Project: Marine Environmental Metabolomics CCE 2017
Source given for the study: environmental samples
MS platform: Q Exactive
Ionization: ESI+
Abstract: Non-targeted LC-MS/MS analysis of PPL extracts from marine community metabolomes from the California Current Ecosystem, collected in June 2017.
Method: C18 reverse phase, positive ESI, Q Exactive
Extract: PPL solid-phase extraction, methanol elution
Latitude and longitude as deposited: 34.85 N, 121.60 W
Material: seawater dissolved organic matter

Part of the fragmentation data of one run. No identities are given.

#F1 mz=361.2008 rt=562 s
81.070 10
93.070 9
95.086 11
105.070 9
107.086 14
109.065 12
109.101 12
119.086 16
121.101 12
133.101 14
137.096 9
145.101 11
157.101 9
161.097 10
171.117 9
173.097 10
343.190 14
361.199 100

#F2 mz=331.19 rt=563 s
81.070 10
95.086 12
98.984 10
105.070 14
107.086 15
109.101 9
119.085 13
131.086 10
133.101 10
145.101 11
161.096 10
183.117 10
193.086 9
267.174 9
271.169 13
285.186 14
313.179 24
331.189 100

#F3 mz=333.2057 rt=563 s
81.070 15
93.070 12
95.086 13
105.070 13
107.086 19
119.085 15
121.101 13
133.101 16
135.081 12
145.102 13
151.076 20
157.101 12
159.117 14
259.133 14
287.200 14
297.185 16
315.195 41
333.206 100

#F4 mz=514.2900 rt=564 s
86.097 23
104.107 85
125.000 10
146.982 8
184.073 100
309.242 3
455.217 5
496.282 8
514.293 16

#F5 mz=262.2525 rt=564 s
79.054 3
81.070 15
83.086 4
93.070 12
95.086 17
105.070 16
107.086 21
109.101 7
119.086 11
121.101 12
123.117 4
124.112 11
133.101 5
135.117 6
138.128 5
149.133 8
245.226 9
262.253 100

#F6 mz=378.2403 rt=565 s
79.054 4
80.050 14
81.070 4
82.065 4
91.054 7
93.070 6
94.065 54
95.086 3
96.081 3
105.070 6
108.081 3
119.086 8
121.101 2
122.096 3
133.101 6
245.226 5
260.237 4
262.253 100

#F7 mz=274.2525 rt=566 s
79.054 9
81.070 35
93.070 19
95.086 35
105.070 34
107.085 19
109.101 18
119.086 31
121.101 15
131.086 11
133.101 14
135.117 12
138.128 20
145.101 15
147.117 15
159.117 13
164.144 45
274.253 100

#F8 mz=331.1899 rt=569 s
81.070 17
93.070 15
95.086 36
107.086 17
129.070 22
133.101 14
143.086 24
145.101 17
155.086 15
169.101 16
171.117 18
183.117 16
239.180 15
271.169 14
285.184 16
295.167 15
313.179 32
331.189 100

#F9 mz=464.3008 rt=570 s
95.086 38
106.050 53
107.086 56
109.101 100
121.101 76
133.101 39
135.117 89
145.101 39
147.117 43
151.112 74
159.117 61
171.117 54
173.133 41
185.133 56
241.195 42
346.238 39
428.280 100
446.290 74

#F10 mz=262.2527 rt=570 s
81.070 16
83.086 4
93.070 13
95.086 19
105.070 14
107.086 24
109.101 9
119.086 15
121.101 15
123.117 4
124.112 11
133.101 8
135.117 8
138.128 5
149.133 11
163.148 4
245.227 13
262.253 100

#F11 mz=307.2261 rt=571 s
79.054 24
81.070 52
93.070 35
95.086 45
107.086 30
109.101 28
121.101 47
129.055 29
131.086 19
133.101 24
135.117 37
145.102 24
149.133 30
159.117 26
215.180 65
233.190 19
289.180 19
307.226 100

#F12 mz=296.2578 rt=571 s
79.055 14
80.050 9
81.070 26
82.066 13
86.060 22
91.054 9
93.070 13
95.085 21
107.086 17
109.101 18
112.076 9
121.102 19
123.117 11
133.101 9
145.102 8
248.237 10
260.238 8
278.248 100

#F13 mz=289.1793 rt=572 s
81.070 9
95.086 9
105.070 8
107.086 9
109.065 10
119.086 10
121.101 9
137.096 9
151.076 100
159.117 10
171.117 15
173.133 9
175.076 12
187.113 10
231.139 15
243.175 9
271.169 17
289.180 62

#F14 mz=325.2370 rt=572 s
79.054 30
81.070 57
93.070 52
95.086 49
107.086 35
109.101 30
121.101 53
131.085 29
133.101 28
135.117 86
145.101 28
147.117 23
149.133 53
159.117 36
173.133 28
205.195 22
215.180 100
233.190 78

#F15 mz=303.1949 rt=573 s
81.070 6
95.049 5
95.086 12
105.070 6
107.086 10
119.086 7
123.080 22
133.101 10
135.117 7
151.076 27
159.117 5
161.096 11
179.107 14
189.128 10
197.117 5
207.138 17
285.184 7
303.195 100

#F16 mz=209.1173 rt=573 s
93.070 2
107.086 3
145.101 2
153.091 2
162.068 3
163.112 4
191.107 100
209.118 13

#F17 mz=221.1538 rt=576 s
95.086 3
105.070 3
119.086 6
121.101 3
123.081 3
133.101 11
135.117 2
145.101 3
147.081 2
151.076 6
161.097 3
161.133 33
165.091 3
175.148 4
179.143 3
185.132 3
203.144 4
221.154 100

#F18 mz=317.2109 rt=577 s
81.070 20
93.070 23
95.086 20
105.070 24
107.086 29
109.065 23
109.101 24
119.086 28
121.101 22
131.085 18
133.101 18
137.096 19
143.086 21
145.101 24
197.132 21
299.163 19
299.200 41
317.211 100

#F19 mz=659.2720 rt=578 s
95.086 4
121.102 3
151.076 3
184.074 3
185.132 3
189.127 3
241.134 11
243.149 4
269.129 100
287.138 5
299.103 8
326.091 3
339.097 15
373.139 10
399.119 24
422.207 4
567.329 4
659.267 6

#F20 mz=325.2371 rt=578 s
79.054 31
81.070 51
93.070 50
95.086 45
105.070 27
107.086 45
109.101 34
121.101 57
123.117 24
131.086 28
133.101 28
135.117 86
145.101 32
147.117 24
149.133 54
159.117 35
215.180 96
233.190 100

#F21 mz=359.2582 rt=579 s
79.054 76
81.070 69
91.054 100
93.070 86
95.049 21
95.086 69
105.070 56
107.086 52
109.101 25
117.070 42
119.086 57
121.101 30
129.055 33
131.086 64
133.101 36
145.101 39
159.117 28
359.259 31

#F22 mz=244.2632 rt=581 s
83.086 11
97.101 9
111.117 2
226.253 100
244.264 14

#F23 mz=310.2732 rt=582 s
79.055 16
81.070 100
86.060 50
93.070 18
95.086 46
105.070 13
107.086 14
109.101 25
121.101 15
123.117 12
131.086 14
133.101 13
135.117 14
145.102 16
159.117 14
257.227 12
274.253 15
292.263 59

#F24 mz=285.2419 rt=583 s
81.070 15
83.086 6
85.065 1
85.101 20
89.060 5
93.070 1
95.086 28
97.101 7
103.075 5
109.101 14
111.117 4
117.091 2
123.117 7
137.133 3
211.206 8
226.253 1
229.216 11
285.242 100

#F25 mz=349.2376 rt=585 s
81.070 36
93.070 36
95.086 29
105.070 36
119.086 46
131.086 44
133.101 50
145.101 59
147.117 38
159.117 45
173.132 44
175.149 28
183.117 30
215.180 89
229.195 56
239.180 55
257.190 100
349.238 55

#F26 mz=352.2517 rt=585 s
81.069 11
83.084 5
95.084 13
97.100 4
105.994 8
109.100 10
121.099 3
123.115 6
124.005 58
161.132 3
162.136 3
176.152 3
242.199 5
252.269 13
260.209 6
311.185 4
334.241 100
352.253 28

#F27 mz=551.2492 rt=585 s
149.021 4
184.074 2
230.993 6
249.004 5
325.235 100
341.051 2
551.249 12

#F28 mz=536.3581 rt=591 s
86.097 4
104.107 100
132.102 23
178.108 7
536.359 75

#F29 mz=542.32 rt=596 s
81.070 8
83.086 3
86.097 41
93.070 3
95.086 8
97.101 3
104.107 31
109.101 4
125.000 5
146.982 100
184.074 70
337.274 33
359.255 7
439.282 5
455.276 3
483.249 61
524.314 4
542.323 32

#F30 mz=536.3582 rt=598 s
86.096 3
104.107 88
132.102 19
192.123 3
536.359 100

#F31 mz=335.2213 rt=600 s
79.054 48
81.070 100
93.070 77
95.086 73
105.070 51
107.086 73
119.086 49
121.101 60
131.086 49
133.101 47
135.081 54
145.101 66
147.117 42
149.133 52
159.117 43
187.112 37
271.205 35
335.220 59

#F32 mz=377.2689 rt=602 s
81.070 32
83.049 30
93.070 36
95.086 33
107.086 43
109.065 33
119.086 32
121.101 35
131.086 33
133.101 34
145.101 34
171.117 31
175.112 31
187.148 34
267.210 37
275.164 100
285.222 30
377.273 48

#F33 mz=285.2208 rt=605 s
81.070 12
95.086 14
109.101 9
131.085 16
133.101 9
145.101 15
157.101 10
159.117 12
171.117 10
183.117 13
185.132 11
187.148 10
197.133 10
201.164 21
211.148 10
225.163 9
267.211 55
285.219 100

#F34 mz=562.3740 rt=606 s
86.097 5
104.107 100
132.102 23
178.108 6
562.375 71

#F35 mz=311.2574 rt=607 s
79.054 6
81.070 24
83.086 24
93.070 10
95.086 23
97.065 5
97.101 17
107.086 9
109.101 11
111.081 4
111.117 5
121.101 18
123.117 8
135.117 15
149.133 8
219.211 5
237.221 7
311.258 100

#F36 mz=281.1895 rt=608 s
105.070 31
119.086 40
133.101 45
143.085 49
156.093 21
157.101 26
159.080 27
161.096 32
171.117 46
189.127 26
197.133 21
199.148 18
207.117 18
221.133 25
223.149 19
225.127 74
263.180 30
281.190 100

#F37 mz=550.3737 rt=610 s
79.054 3
81.070 2
91.054 4
93.070 3
95.086 2
104.107 15
105.070 2
107.085 1
117.070 2
119.086 2
121.101 1
131.085 2
132.102 2
133.101 1
145.101 1
192.123 11
248.149 2
550.374 100

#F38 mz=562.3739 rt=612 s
79.054 2
81.070 1
86.097 2
91.054 3
93.070 2
104.107 63
105.070 2
117.070 1
119.085 1
131.086 1
132.102 14
192.123 6
248.149 1
562.374 100

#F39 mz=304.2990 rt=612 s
80.050 2
91.054 40
212.237 25
304.299 100

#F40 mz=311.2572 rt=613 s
79.054 14
81.070 38
83.086 27
93.070 19
95.086 37
97.065 11
97.101 20
107.086 17
109.065 9
109.101 21
111.117 9
121.101 31
123.117 16
135.117 26
149.133 10
219.211 13
237.222 15
311.258 100

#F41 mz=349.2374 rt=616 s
79.054 57
81.070 76
93.070 100
95.086 42
105.070 38
107.086 81
119.086 39
121.101 38
131.086 44
135.080 41
145.101 53
149.133 47
151.075 94
161.096 34
163.075 40
171.117 34
183.117 37
187.112 35

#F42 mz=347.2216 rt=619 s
81.070 34
93.070 39
95.086 34
105.070 25
107.086 30
109.065 47
109.102 40
119.085 26
121.101 38
133.101 35
145.101 37
149.060 42
149.096 37
171.117 30
173.133 29
197.132 32
287.201 42
347.219 100

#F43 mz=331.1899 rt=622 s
109.065 3
119.086 3
121.101 5
149.060 32
149.096 4
151.075 3
159.117 3
171.117 3
173.096 2
177.091 8
187.112 3
189.128 3
191.107 14
213.128 5
215.107 3
229.159 5
271.169 100
331.189 10

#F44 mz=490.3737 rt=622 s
86.097 4
104.107 100
132.102 21
178.108 6
447.249 3
490.368 87

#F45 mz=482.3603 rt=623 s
86.096 10
104.107 100
125.000 6
184.073 14
482.361 20

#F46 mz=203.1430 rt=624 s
81.070 1
91.054 1
95.086 1
105.070 2
107.085 1
111.968 3
119.086 5
133.101 3
143.085 3
145.101 3
147.117 2
157.101 7
159.117 2
161.096 2
161.133 3
170.109 12
185.133 31
203.143 100

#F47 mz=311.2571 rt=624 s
79.054 3
81.070 10
83.086 50
85.101 7
93.070 6
95.086 9
97.065 5
97.101 44
107.086 6
109.101 4
111.081 3
111.117 14
121.101 9
125.096 3
125.133 3
135.117 7
149.133 3
311.257 100

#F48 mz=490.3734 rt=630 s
86.096 4
104.107 100
132.102 20
490.374 87

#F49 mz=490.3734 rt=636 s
86.096 2
104.107 90
132.102 17
490.372 100

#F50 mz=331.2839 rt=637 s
79.055 23
81.070 64
83.086 50
85.101 47
93.070 24
95.086 100
97.101 25
107.085 21
109.101 54
119.086 23
121.101 19
123.117 21
133.101 31
135.081 18
145.101 19
159.117 18
239.237 31
313.273 99

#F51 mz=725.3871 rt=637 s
86.096 7
107.085 3
109.102 3
112.099 3
119.085 3
119.975 4
125.000 6
133.101 4
184.073 100
185.077 8
263.805 3
344.704 3
423.696 5
426.519 4
489.244 17
725.385 79

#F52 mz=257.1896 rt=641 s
95.086 17
105.070 25
107.085 16
121.101 10
123.080 23
125.096 14
131.086 51
133.101 43
135.117 44
145.101 36
159.117 17
161.133 21
171.117 18
173.132 100
187.148 14
201.127 19
215.180 25
257.190 54

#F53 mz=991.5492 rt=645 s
85.101 2
95.085 2
176.992 5
195.003 100
313.273 25
507.269 36

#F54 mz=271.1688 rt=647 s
85.029 100
95.086 6
119.085 6
125.060 41
131.085 6
133.101 7
145.101 26
149.060 8
151.075 9
159.117 7
171.117 20
173.133 8
187.148 65
195.116 8
211.147 6
213.128 19
229.158 5
271.169 86

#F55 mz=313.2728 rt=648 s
81.070 18
83.086 14
85.065 1
85.101 23
89.060 4
93.070 1
95.086 27
97.101 9
103.075 4
109.101 15
111.117 2
117.091 2
123.117 7
137.133 3
239.237 4
257.083 3
257.247 7
313.273 100

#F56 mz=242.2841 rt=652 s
85.101 13
88.076 1
242.284 100

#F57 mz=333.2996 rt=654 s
85.101 54
89.060 100
99.117 4
104.968 3
107.071 7
133.086 18
151.097 63

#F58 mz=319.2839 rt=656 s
81.070 6
85.101 22
89.060 100
95.086 9
113.060 11
133.085 8
133.101 5
137.096 8
151.097 40
158.879 5
175.148 6
217.753 5

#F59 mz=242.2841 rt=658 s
85.101 16
137.172 1
191.022 1
200.237 4
242.284 100

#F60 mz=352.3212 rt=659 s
81.070 81
83.086 15
93.070 8
95.086 81
97.101 15
107.085 6
109.101 50
121.101 12
123.117 35
135.117 9
137.132 16
141.127 13
149.132 6
161.133 12
299.273 7
317.284 16
335.294 100
352.321 25
